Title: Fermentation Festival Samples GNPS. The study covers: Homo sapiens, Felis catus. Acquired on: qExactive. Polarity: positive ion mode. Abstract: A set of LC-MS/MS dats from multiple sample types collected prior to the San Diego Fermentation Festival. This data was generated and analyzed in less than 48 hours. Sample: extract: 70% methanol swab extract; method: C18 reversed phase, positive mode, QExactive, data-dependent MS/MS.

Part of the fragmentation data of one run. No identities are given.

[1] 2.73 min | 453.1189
[283.026,999]
[265.015,574]
[239.000,407]
[220.989,175]
[212.984,124]
[150.984,118]
[105.034,69]
[149.060,67]
[261.041,56]
[182.974,50]

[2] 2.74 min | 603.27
[415.163,999]
[245.069,815]
[263.080,522]
[227.058,92]

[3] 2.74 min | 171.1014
[125.096,999]
[107.086,634]
[135.081,115]
[111.081,90]
[101.096,73]
[117.070,49]

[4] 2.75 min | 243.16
[183.138,999]
[165.127,644]
[137.132,578]
[147.117,429]
[105.070,342]
[111.081,337]
[123.117,314]
[107.086,279]
[207.138,235]
[121.101,209]

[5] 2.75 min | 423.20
[167.070,999]
[423.197,311]
[193.086,217]
[149.060,189]
[163.075,159]
[161.060,87]
[231.090,72]
[319.132,67]
[405.186,55]
[131.049,53]

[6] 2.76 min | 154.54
[105.034,999]
[109.101,199]
[119.002,162]
[113.964,152]
[145.017,132]
[100.991,108]
[106.037,62]
[137.096,46]

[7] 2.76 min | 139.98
[116.966,999]
[139.982,709]
[122.105,53]

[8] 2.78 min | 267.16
[209.117,999]
[267.156,646]
[249.148,529]
[191.106,393]
[231.138,357]
[189.127,265]
[207.137,258]
[123.081,218]
[125.096,184]
[167.106,169]

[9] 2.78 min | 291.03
[247.008,999]
[273.023,495]
[291.034,479]
[220.992,409]
[105.034,274]
[261.023,115]
[116.966,59]
[149.060,42]
[202.981,42]

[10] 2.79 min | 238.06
[105.034,999]
[149.060,519]
[215.039,432]
[212.984,201]
[150.984,160]
[139.982,87]
[116.966,87]
[220.989,81]
[182.973,47]
[194.974,42]

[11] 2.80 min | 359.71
[133.086,999]
[177.112,402]
[149.060,340]
[105.034,189]
[337.169,153]
[337.672,139]
[144.077,120]
[221.138,85]
[262.125,78]
[277.096,47]

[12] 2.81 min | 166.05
[105.034,999]
[163.028,600]
[119.002,127]
[145.017,127]
[100.991,95]
[106.037,55]

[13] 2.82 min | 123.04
[105.034,999]

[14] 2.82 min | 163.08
[139.982,999]
[116.966,278]
[119.002,175]
[100.991,114]
[105.034,113]
[145.017,51]

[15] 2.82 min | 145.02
[105.034,999]
[119.002,751]
[100.991,465]
[122.019,274]
[137.012,183]
[121.966,163]
[145.017,103]
[127.112,49]

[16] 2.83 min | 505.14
[267.054,999]
[295.048,841]
[285.064,233]
[197.012,220]
[313.059,106]
[215.022,73]
[249.043,54]
[179.001,49]

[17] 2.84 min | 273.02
[247.008,999]
[220.992,649]
[105.034,623]
[273.023,250]
[261.023,123]
[229.045,78]
[116.966,76]
[202.982,62]

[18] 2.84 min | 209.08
[191.106,999]
[163.112,926]
[145.101,859]
[109.065,645]
[149.060,644]
[123.081,480]
[121.065,459]
[133.101,418]
[153.091,409]
[107.086,366]

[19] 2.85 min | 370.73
[133.086,999]
[102.068,290]
[283.026,204]
[177.112,189]
[105.034,180]
[124.081,170]
[285.009,149]
[265.016,143]
[238.999,141]
[229.044,86]

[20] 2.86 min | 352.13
[105.034,999]
[230.070,645]
[236.097,376]
[235.094,272]
[149.060,248]
[334.169,230]
[254.058,222]
[207.054,196]
[267.054,173]
[334.205,131]

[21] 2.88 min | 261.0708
[238.055,999]
[215.039,369]
[139.982,166]
[116.966,155]

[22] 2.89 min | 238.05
[215.039,999]
[116.966,195]
[139.982,193]
[197.028,105]
[154.981,62]

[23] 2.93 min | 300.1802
[265.143,999]
[223.133,769]
[247.132,559]
[183.102,318]
[205.122,280]
[283.154,139]
[137.096,135]
[101.060,120]
[165.091,93]
[229.122,87]

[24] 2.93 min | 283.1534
[265.143,999]
[223.133,889]
[247.133,714]
[205.122,637]
[283.151,598]
[183.101,432]
[101.060,312]
[137.096,272]
[165.091,256]
[163.112,250]

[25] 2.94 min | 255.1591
[169.086,999]
[149.060,802]
[121.029,311]
[141.091,259]
[105.034,180]
[179.070,175]
[209.154,155]
[123.080,109]
[151.076,101]
[151.112,79]

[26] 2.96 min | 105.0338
[105.034,999]
[103.055,238]

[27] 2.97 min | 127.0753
[109.101,999]
[127.075,844]
[109.065,424]

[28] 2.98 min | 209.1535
[111.044,999]
[153.091,743]
[111.081,666]
[163.112,626]
[109.101,589]
[153.127,548]
[133.101,534]
[191.106,489]
[135.117,472]
[145.101,417]

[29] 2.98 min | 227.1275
[163.112,999]
[121.029,999]
[111.044,817]
[181.122,731]
[153.127,703]
[135.117,506]
[191.106,354]
[165.055,330]
[111.081,317]
[227.127,300]

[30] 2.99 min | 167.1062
[121.101,999]
[167.107,782]
[107.086,590]
[149.096,560]
[109.065,310]
[131.086,292]
[123.081,165]
[149.132,142]
[125.096,134]
[149.023,126]
